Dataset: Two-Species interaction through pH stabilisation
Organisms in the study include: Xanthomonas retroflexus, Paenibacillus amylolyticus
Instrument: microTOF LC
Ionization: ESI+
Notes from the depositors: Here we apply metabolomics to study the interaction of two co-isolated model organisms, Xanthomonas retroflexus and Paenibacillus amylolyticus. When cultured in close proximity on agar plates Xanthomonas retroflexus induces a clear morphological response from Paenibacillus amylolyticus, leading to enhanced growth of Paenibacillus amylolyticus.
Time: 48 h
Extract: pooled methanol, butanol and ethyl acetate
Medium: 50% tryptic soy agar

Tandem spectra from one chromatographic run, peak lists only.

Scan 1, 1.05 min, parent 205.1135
188.085 (59), 170.076 (141), 160.096 (31), 159.110 (85), 155.078 (25), 147.082 (53), 146.078 (569), 145.099 (44), 144.097 (310), 143.091 (643), 142.083 (284), 133.101 (20), 132.099 (229), 131.085 (26), 130.084 (165), 128.071 (21), 127.073 (37), 119.088 (68), 118.086 (999), 117.079 (270), 116.076 (57), 115.075 (369), 105.090 (21), 91.076 (93)

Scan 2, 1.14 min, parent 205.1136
188.085 (68), 170.077 (164), 159.108 (92), 155.077 (26), 147.080 (56), 146.078 (555), 145.098 (27), 144.097 (306), 143.091 (600), 142.083 (248), 133.103 (23), 132.099 (169), 131.089 (27), 130.083 (181), 128.070 (24), 119.088 (65), 118.086 (999), 117.079 (301), 116.080 (76), 115.075 (375), 91.077 (78)

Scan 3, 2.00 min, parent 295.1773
188.087 (56), 137.101 (69), 136.094 (999), 120.098 (117), 119.070 (446), 118.087 (41), 91.076 (217)

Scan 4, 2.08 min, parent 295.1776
137.096 (71), 136.095 (999), 121.089 (26), 120.100 (67), 119.070 (354), 118.087 (70), 109.085 (32), 107.070 (33), 91.078 (152)

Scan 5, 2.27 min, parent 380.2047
377.185 (26), 376.190 (53), 375.186 (283), 358.164 (34), 316.189 (63), 315.187 (357), 274.147 (22), 273.149 (107), 272.146 (999), 256.123 (29), 255.122 (155), 227.128 (83), 213.103 (94), 212.118 (40), 211.155 (52), 209.118 (31), 200.166 (118), 195.091 (54), 183.145 (102), 157.124 (27), 155.098 (36), 147.096 (27), 140.099 (29), 130.070 (88), 115.109 (21), 112.110 (42)

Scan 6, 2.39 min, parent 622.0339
622.030 (999), 558.017 (47), 541.005 (26), 540.008 (162), 477.991 (64), 475.994 (30), 457.986 (13), 455.993 (21), 415.974 (20), 413.979 (25), 393.974 (46), 351.969 (21), 349.969 (12), 333.958 (15), 331.963 (25), 329.962 (19), 291.948 (13), 289.951 (12), 287.957 (16), 274.941 (17), 269.948 (16), 267.953 (13), 247.947 (11), 245.950 (15), 244.141 (21), 226.134 (16), 204.990 (15), 171.096 (12)

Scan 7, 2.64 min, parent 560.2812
392.189 (61), 316.175 (74), 298.167 (62), 270.167 (22), 246.130 (130), 245.126 (999), 242.128 (24), 227.119 (26), 217.144 (100), 171.095 (30), 169.114 (210), 155.098 (25), 141.121 (173), 129.123 (29), 120.101 (92)

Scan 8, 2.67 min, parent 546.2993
377.198 (20), 376.192 (77), 280.146 (28), 279.145 (211), 268.175 (34), 262.138 (75), 261.135 (527), 234.143 (144), 233.141 (999), 183.162 (22), 171.120 (32), 143.135 (71), 136.094 (99), 116.092 (47)

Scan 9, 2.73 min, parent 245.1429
245.141 (58), 217.144 (74), 172.128 (194), 155.095 (58), 154.091 (999), 153.084 (218), 137.088 (49), 126.093 (41), 125.089 (41), 121.104 (40), 120.101 (857), 112.047 (47), 103.077 (120), 98.081 (103)

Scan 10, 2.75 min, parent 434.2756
428.293 (211), 412.258 (104), 369.255 (278), 353.224 (282), 315.212 (257), 310.222 (116), 297.201 (292), 270.191 (131), 263.149 (257), 256.177 (207), 254.163 (227), 253.166 (108), 245.142 (371), 244.142 (999), 227.120 (268), 217.147 (208), 216.147 (558), 213.171 (112), 211.158 (104), 210.175 (107), 199.121 (105), 198.141 (134), 183.163 (115), 169.143 (181), 147.094 (457), 141.120 (106), 130.070 (226), 129.122 (542)

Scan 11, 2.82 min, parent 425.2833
312.203 (92), 310.222 (102), 282.227 (32), 241.166 (42), 215.150 (150), 212.160 (129), 211.158 (999), 198.146 (49), 197.143 (426), 184.168 (71), 183.165 (445), 170.152 (62), 169.150 (685), 116.091 (134), 98.082 (22)

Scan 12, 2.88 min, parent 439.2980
327.218 (150), 326.215 (718), 230.171 (133), 229.168 (999), 213.136 (21), 211.158 (73), 195.126 (30), 183.164 (118), 126.075 (24), 98.082 (40)

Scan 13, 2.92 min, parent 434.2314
382.196 (85), 364.183 (99), 355.171 (161), 351.258 (99), 339.209 (86), 337.161 (155), 302.162 (79), 289.174 (111), 264.154 (144), 263.150 (999), 251.160 (228), 244.146 (134), 235.132 (141), 234.139 (103), 233.157 (95), 229.166 (84), 226.133 (303), 223.166 (128), 221.152 (152), 217.144 (97), 207.164 (205), 197.179 (88), 176.134 (420), 173.142 (124), 166.079 (153), 129.122 (650), 120.102 (175), 110.093 (787)

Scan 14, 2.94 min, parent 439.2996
327.219 (134), 326.216 (701), 230.171 (138), 229.168 (999), 211.157 (101), 195.127 (32), 184.166 (21), 183.165 (154), 126.075 (32), 98.082 (40)

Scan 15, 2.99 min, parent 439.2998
327.219 (130), 326.216 (762), 230.171 (148), 229.168 (999), 212.160 (55), 211.158 (333), 195.126 (29), 184.167 (40), 183.165 (279), 126.077 (32), 116.092 (35), 98.082 (33)

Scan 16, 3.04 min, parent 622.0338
622.032 (999), 558.021 (45), 541.006 (17), 540.008 (169), 477.992 (51), 475.997 (36), 455.993 (34), 415.977 (26), 413.984 (31), 411.987 (17), 393.977 (46), 391.982 (17), 379.242 (17), 373.976 (14), 351.966 (46), 331.962 (22), 290.939 (20), 289.955 (19), 287.956 (16), 284.170 (14), 280.177 (24), 269.949 (12), 267.949 (13), 197.143 (38), 189.101 (14), 186.977 (13), 183.162 (22), 171.092 (25)

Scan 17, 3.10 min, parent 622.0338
622.030 (999), 558.021 (39), 541.007 (26), 540.008 (130), 477.993 (58), 475.996 (42), 455.993 (26), 415.978 (30), 413.982 (27), 393.977 (42), 373.965 (17), 362.188 (12), 351.967 (35), 349.965 (11), 333.959 (12), 331.961 (26), 329.962 (12), 311.957 (14), 291.950 (12), 290.937 (13), 289.950 (15), 263.149 (17), 247.941 (14), 244.142 (14), 229.163 (18), 226.132 (16), 189.102 (12), 171.094 (14)

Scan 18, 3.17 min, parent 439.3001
327.216 (31), 326.215 (166), 324.237 (54), 255.182 (23), 230.172 (43), 229.167 (318), 212.161 (132), 211.158 (999), 184.167 (116), 183.165 (750), 116.092 (95), 98.082 (37)

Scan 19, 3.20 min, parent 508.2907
390.182 (33), 366.228 (32), 365.226 (168), 338.233 (62), 337.231 (361), 304.701 (50), 302.163 (34), 269.173 (33), 261.132 (72), 252.145 (134), 249.170 (135), 245.146 (92), 244.177 (380), 240.183 (80), 233.142 (82), 230.170 (223), 229.167 (999), 226.165 (47), 217.147 (272), 183.164 (198), 155.099 (184), 147.129 (55), 137.097 (57), 136.095 (520), 129.120 (42), 127.108 (40), 120.102 (83), 119.069 (41)

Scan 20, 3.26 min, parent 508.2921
484.293 (90), 454.301 (66), 399.208 (82), 366.227 (80), 365.225 (427), 338.233 (195), 337.230 (999), 304.701 (92), 268.172 (56), 261.134 (225), 252.145 (345), 245.150 (190), 244.178 (911), 240.181 (165), 233.141 (223), 229.163 (118), 226.168 (145), 224.154 (65), 218.149 (85), 217.147 (619), 183.165 (405), 155.099 (470), 147.131 (97), 136.095 (448), 130.108 (60), 129.121 (94), 127.106 (92), 120.101 (162)

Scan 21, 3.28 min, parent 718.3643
488.253 (47), 475.242 (20), 404.172 (24), 378.188 (28), 360.180 (22), 342.193 (188), 341.190 (999), 324.165 (25), 245.141 (119), 244.141 (446), 231.128 (107), 227.116 (27), 217.146 (41), 203.135 (99), 195.126 (29), 155.135 (36), 147.094 (49), 126.075 (21), 120.101 (55)

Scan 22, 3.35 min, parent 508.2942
484.295 (110), 454.302 (54), 399.208 (79), 366.227 (75), 365.225 (462), 338.233 (166), 337.230 (967), 304.701 (135), 302.162 (77), 268.177 (57), 261.134 (204), 253.149 (78), 252.146 (349), 245.149 (230), 244.178 (999), 240.182 (196), 233.141 (289), 226.167 (134), 218.149 (85), 217.147 (593), 183.165 (319), 155.098 (400), 147.131 (111), 136.094 (458), 129.122 (87), 127.106 (78), 120.100 (140), 119.070 (67)

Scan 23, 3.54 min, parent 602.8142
441.234 (140), 431.222 (119), 417.228 (121), 389.223 (325), 376.176 (361), 373.228 (149), 371.211 (141), 365.707 (124), 358.169 (117), 326.183 (222), 261.138 (171), 245.141 (282), 233.141 (129), 229.156 (282), 227.115 (999), 226.167 (527), 217.146 (335), 211.156 (209), 201.121 (147), 197.142 (127), 183.165 (275), 181.117 (143), 169.150 (223), 136.093 (275), 129.123 (182), 120.101 (131), 116.093 (309), 104.074 (119)

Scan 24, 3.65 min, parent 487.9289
389.198 (208), 376.183 (154), 371.195 (189), 355.198 (121), 326.182 (152), 309.197 (107), 274.163 (149), 261.126 (157), 258.158 (121), 247.154 (114), 245.142 (361), 241.134 (208), 240.146 (409), 233.131 (115), 227.116 (736), 226.165 (733), 217.146 (576), 215.134 (138), 213.135 (155), 209.111 (144), 195.123 (135), 183.165 (168), 181.143 (130), 169.149 (413), 136.094 (359), 129.122 (810), 120.101 (339), 116.092 (999)

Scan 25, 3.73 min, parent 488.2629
486.246 (118), 390.202 (117), 389.204 (278), 376.178 (202), 372.174 (147), 371.192 (247), 361.222 (175), 358.162 (120), 355.204 (150), 326.179 (237), 274.163 (125), 254.163 (131), 245.140 (503), 241.130 (186), 240.147 (430), 233.113 (225), 231.158 (117), 228.118 (135), 227.116 (822), 226.167 (898), 217.145 (506), 215.134 (114), 197.142 (168), 169.148 (445), 136.095 (335), 129.121 (757), 120.101 (364), 116.092 (999)

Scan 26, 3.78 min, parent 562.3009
537.292 (95), 536.287 (196), 518.270 (72), 489.244 (53), 466.740 (53), 466.238 (69), 389.224 (118), 373.229 (167), 371.214 (66), 361.227 (59), 360.199 (54), 355.218 (60), 326.180 (266), 303.183 (88), 292.175 (58), 264.155 (195), 263.150 (999), 261.136 (76), 245.140 (96), 226.167 (363), 217.147 (179), 209.106 (107), 197.143 (75), 181.114 (64), 169.149 (125), 136.095 (93), 129.122 (216), 120.101 (277)

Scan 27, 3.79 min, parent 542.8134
527.282 (47), 509.276 (39), 397.246 (65), 395.273 (35), 379.240 (34), 369.254 (42), 361.203 (91), 360.198 (534), 331.168 (110), 313.160 (41), 311.179 (32), 298.186 (151), 297.206 (47), 296.207 (260), 280.176 (67), 264.152 (187), 263.150 (999), 231.127 (34), 230.127 (318), 213.105 (44), 212.117 (58), 202.134 (32), 199.128 (28), 197.142 (303), 195.097 (65), 169.150 (212), 120.101 (33), 119.102 (73)

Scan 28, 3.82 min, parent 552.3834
552.377 (21), 439.296 (22), 421.285 (22), 342.244 (60), 324.237 (97), 306.227 (53), 255.181 (24), 230.171 (173), 229.168 (999), 212.162 (76), 211.158 (587), 184.167 (29), 183.165 (315)

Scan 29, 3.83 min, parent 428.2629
398.253 (95), 397.252 (545), 396.267 (43), 395.269 (67), 379.240 (105), 369.257 (153), 367.272 (45), 360.197 (45), 300.196 (73), 299.187 (140), 298.186 (999), 297.211 (69), 296.208 (366), 280.178 (185), 279.177 (52), 270.202 (43), 268.214 (36), 264.155 (49), 263.150 (473), 236.154 (58), 200.125 (49), 199.124 (355), 197.143 (328), 185.143 (37), 171.132 (251), 170.152 (38), 169.150 (233), 120.103 (49)

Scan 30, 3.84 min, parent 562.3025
536.285 (174), 518.275 (76), 466.240 (75), 389.223 (98), 373.230 (127), 371.210 (70), 361.223 (73), 360.202 (118), 355.216 (79), 352.717 (81), 327.187 (84), 326.181 (194), 320.170 (88), 317.184 (78), 303.183 (86), 279.186 (70), 264.154 (215), 263.149 (999), 245.142 (93), 244.148 (73), 226.167 (320), 217.146 (192), 209.105 (124), 197.142 (144), 181.114 (124), 169.146 (93), 129.123 (147), 120.102 (281)

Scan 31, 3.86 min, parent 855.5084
497.318 (69), 496.315 (234), 478.305 (62), 468.320 (75), 459.262 (45), 398.253 (79), 397.249 (478), 395.266 (57), 379.240 (30), 369.254 (83), 362.203 (50), 361.201 (207), 360.198 (999), 341.192 (32), 299.189 (29), 298.186 (215), 296.207 (90), 280.176 (34), 264.153 (40), 263.150 (254), 209.110 (20), 199.126 (58), 197.143 (70), 195.125 (21), 171.128 (29), 169.149 (28)

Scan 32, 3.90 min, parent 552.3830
439.297 (25), 421.284 (21), 342.243 (42), 325.237 (26), 324.236 (100), 306.227 (45), 230.170 (134), 229.168 (999), 212.161 (83), 211.158 (482), 184.166 (36), 183.165 (248)

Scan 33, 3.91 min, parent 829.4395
674.342 (39), 673.340 (115), 645.345 (55), 644.341 (39), 531.257 (55), 526.271 (105), 488.252 (38), 436.256 (50), 435.211 (62), 434.209 (201), 406.212 (100), 395.235 (97), 377.224 (41), 367.237 (44), 342.193 (176), 341.191 (999), 323.180 (94), 296.171 (46), 278.160 (39), 245.145 (63), 244.142 (341), 226.131 (206), 209.106 (103), 198.138 (39), 195.129 (43), 183.163 (39), 181.112 (46), 115.108 (43)

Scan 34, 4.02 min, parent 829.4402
673.337 (114), 645.341 (49), 644.339 (36), 616.338 (37), 531.256 (66), 526.268 (115), 436.254 (65), 435.208 (56), 434.207 (207), 406.214 (84), 395.232 (126), 377.223 (46), 367.240 (50), 342.194 (160), 341.190 (999), 323.182 (95), 296.170 (54), 278.161 (48), 263.150 (36), 245.141 (101), 244.141 (392), 226.132 (218), 209.105 (95), 198.139 (45), 195.129 (46), 183.164 (35), 181.111 (51), 115.107 (67)

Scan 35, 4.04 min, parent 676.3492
588.309 (33), 489.240 (34), 417.222 (43), 389.224 (77), 376.173 (119), 374.182 (30), 373.228 (41), 371.213 (50), 358.164 (39), 326.180 (89), 320.169 (30), 264.152 (146), 263.149 (999), 261.134 (33), 245.139 (70), 229.115 (79), 227.167 (44), 226.167 (221), 217.146 (130), 209.106 (55), 201.121 (62), 197.140 (52), 181.112 (63), 169.150 (62), 166.102 (76), 129.122 (80), 120.101 (93), 104.074 (36)

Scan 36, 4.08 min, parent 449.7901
442.241 (28), 441.233 (109), 432.268 (31), 431.265 (254), 430.262 (999), 414.239 (84), 413.237 (330), 399.211 (39), 371.217 (40), 311.194 (124), 294.166 (76), 274.165 (27), 266.173 (28), 245.145 (25), 231.184 (84), 217.148 (97), 214.144 (313), 197.119 (253), 186.153 (43), 183.165 (104), 169.126 (190), 157.127 (72), 156.111 (48), 155.100 (62), 154.114 (53), 142.117 (67), 127.108 (53), 112.108 (159)

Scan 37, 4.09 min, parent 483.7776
464.323 (45), 410.216 (76), 409.213 (247), 396.273 (78), 395.270 (301), 393.254 (140), 381.220 (252), 367.275 (100), 365.261 (53), 361.203 (103), 360.198 (370), 310.149 (264), 297.209 (173), 296.206 (789), 294.192 (121), 292.138 (171), 268.212 (71), 266.126 (65), 264.151 (227), 263.150 (999), 198.144 (76), 197.143 (781), 195.120 (55), 185.109 (75), 184.153 (59), 170.152 (79), 169.149 (717), 140.089 (114)

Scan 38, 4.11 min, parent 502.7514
502.745 (190), 481.226 (128), 480.735 (145), 474.205 (157), 430.212 (183), 429.715 (355), 429.210 (841), 420.711 (176), 420.197 (267), 408.200 (159), 407.702 (492), 407.198 (999), 398.195 (128), 397.213 (132), 396.708 (220), 384.194 (176), 381.190 (167), 380.684 (250), 371.683 (206), 359.180 (163), 358.675 (411), 350.167 (138), 349.672 (205), 323.677 (172), 323.176 (308), 309.162 (133), 287.149 (396), 120.103 (318)

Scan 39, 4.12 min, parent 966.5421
607.344 (26), 509.280 (53), 508.277 (256), 480.283 (50), 459.264 (23), 410.215 (37), 409.212 (203), 381.219 (72), 362.205 (26), 361.201 (195), 360.199 (999), 310.148 (50), 264.152 (37), 263.149 (218), 197.141 (20), 169.149 (42)

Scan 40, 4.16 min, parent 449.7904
442.237 (33), 441.227 (135), 432.265 (46), 431.262 (314), 430.260 (999), 414.239 (98), 413.235 (346), 371.217 (38), 311.192 (123), 294.167 (51), 274.165 (40), 245.139 (39), 231.182 (91), 217.146 (104), 214.144 (354), 211.158 (46), 197.117 (259), 186.151 (43), 183.162 (125), 169.125 (234), 157.126 (80), 156.110 (36), 155.098 (86), 154.113 (49), 142.114 (89), 127.107 (50), 118.105 (29), 112.107 (127)

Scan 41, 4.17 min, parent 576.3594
467.280 (149), 447.274 (135), 411.257 (129), 410.255 (257), 405.736 (110), 405.234 (448), 404.732 (889), 393.227 (91), 391.735 (102), 391.238 (428), 390.736 (999), 382.259 (84), 376.229 (82), 356.709 (94), 356.209 (306), 342.712 (231), 342.211 (392), 331.202 (224), 317.203 (129), 313.700 (148), 283.180 (94), 254.166 (107), 240.170 (99), 231.183 (310), 211.158 (244), 183.164 (273), 155.099 (287), 127.106 (129)

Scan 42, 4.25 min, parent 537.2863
389.205 (144), 376.179 (87), 372.177 (80), 371.198 (140), 361.216 (69), 326.180 (140), 313.191 (66), 306.229 (64), 264.154 (176), 263.149 (999), 261.127 (101), 258.158 (126), 245.139 (207), 241.135 (62), 240.146 (199), 233.129 (69), 227.166 (87), 226.169 (402), 217.146 (299), 215.136 (93), 213.138 (75), 209.107 (84), 197.142 (169), 195.125 (74), 169.150 (213), 136.094 (196), 129.122 (401), 120.100 (239)

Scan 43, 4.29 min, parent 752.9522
751.434 (30), 638.349 (49), 620.343 (20), 537.306 (35), 409.248 (36), 391.240 (21), 362.203 (29), 361.201 (233), 360.198 (999), 308.205 (59), 296.205 (24), 264.152 (106), 263.149 (682), 211.158 (55), 197.142 (29), 195.128 (34), 183.164 (40), 169.149 (21), 126.075 (30)

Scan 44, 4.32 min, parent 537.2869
502.262 (59), 486.249 (61), 389.199 (190), 376.174 (60), 372.186 (65), 371.195 (132), 361.222 (73), 360.196 (64), 355.207 (61), 326.180 (130), 274.164 (62), 264.156 (137), 263.150 (999), 258.157 (83), 245.140 (228), 241.136 (79), 240.146 (195), 227.169 (67), 226.166 (578), 218.148 (56), 217.147 (288), 215.133 (78), 209.106 (67), 197.142 (124), 169.149 (210), 136.094 (175), 129.122 (355), 120.101 (205)

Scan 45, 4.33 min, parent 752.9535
751.440 (25), 650.387 (30), 638.351 (44), 537.303 (22), 409.248 (33), 391.238 (23), 362.206 (34), 361.202 (230), 360.199 (999), 308.206 (50), 296.207 (25), 264.154 (80), 263.150 (644), 211.158 (58), 197.143 (45), 195.126 (45), 183.165 (41)

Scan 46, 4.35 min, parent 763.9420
751.439 (21), 708.896 (22), 708.400 (47), 707.903 (123), 707.398 (131), 638.354 (24), 534.811 (25), 528.307 (36), 527.799 (24), 479.270 (25), 478.278 (20), 414.733 (22), 409.248 (27), 382.181 (49), 361.201 (283), 360.198 (999), 308.207 (49), 264.152 (83), 263.151 (455), 213.140 (24), 211.157 (152), 197.143 (30), 195.125 (47), 183.165 (115), 169.148 (24), 126.074 (38), 98.082 (21)

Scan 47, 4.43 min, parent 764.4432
708.401 (104), 707.900 (100), 707.398 (158), 478.265 (35), 409.248 (44), 382.178 (48), 362.202 (31), 361.201 (313), 360.199 (999), 308.203 (75), 264.151 (134), 263.151 (470), 229.161 (47), 211.157 (152), 183.164 (129), 126.075 (66)

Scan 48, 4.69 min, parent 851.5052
630.845 (63), 615.875 (69), 607.310 (87), 559.330 (60), 551.296 (64), 550.289 (260), 518.317 (71), 510.808 (67), 496.810 (59), 461.776 (67), 461.273 (101), 442.314 (85), 441.312 (291), 438.209 (237), 437.207 (999), 410.220 (104), 409.214 (590), 367.239 (56), 339.149 (69), 338.143 (607), 324.234 (203), 310.219 (77), 232.187 (64), 231.182 (497), 211.157 (243), 197.142 (103), 183.165 (184), 169.150 (470)

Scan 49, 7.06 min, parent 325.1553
251.108 (36), 234.076 (55), 233.073 (267), 224.093 (104), 223.088 (745), 206.084 (90), 205.080 (690), 196.097 (156), 195.095 (999), 194.087 (192), 192.109 (20), 180.103 (84), 179.099 (322), 178.092 (579), 177.085 (276), 176.078 (66), 168.105 (177), 167.101 (866), 166.093 (105), 165.086 (149), 153.085 (23), 152.080 (111), 145.045 (26), 129.088 (24), 128.081 (23), 105.055 (39)

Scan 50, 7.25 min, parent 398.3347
398.332 (144), 354.339 (22), 353.331 (276), 352.328 (999), 284.270 (29), 230.153 (34), 212.140 (45), 185.150 (41), 184.148 (289), 166.139 (49), 156.084 (53), 144.083 (25), 138.147 (144), 128.090 (43), 127.060 (23), 110.080 (23), 98.082 (49)

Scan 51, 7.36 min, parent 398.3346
398.331 (140), 353.331 (258), 352.327 (999), 230.155 (79), 212.140 (117), 184.148 (294), 166.139 (102), 156.081 (86), 138.147 (91), 128.091 (53), 98.081 (88)
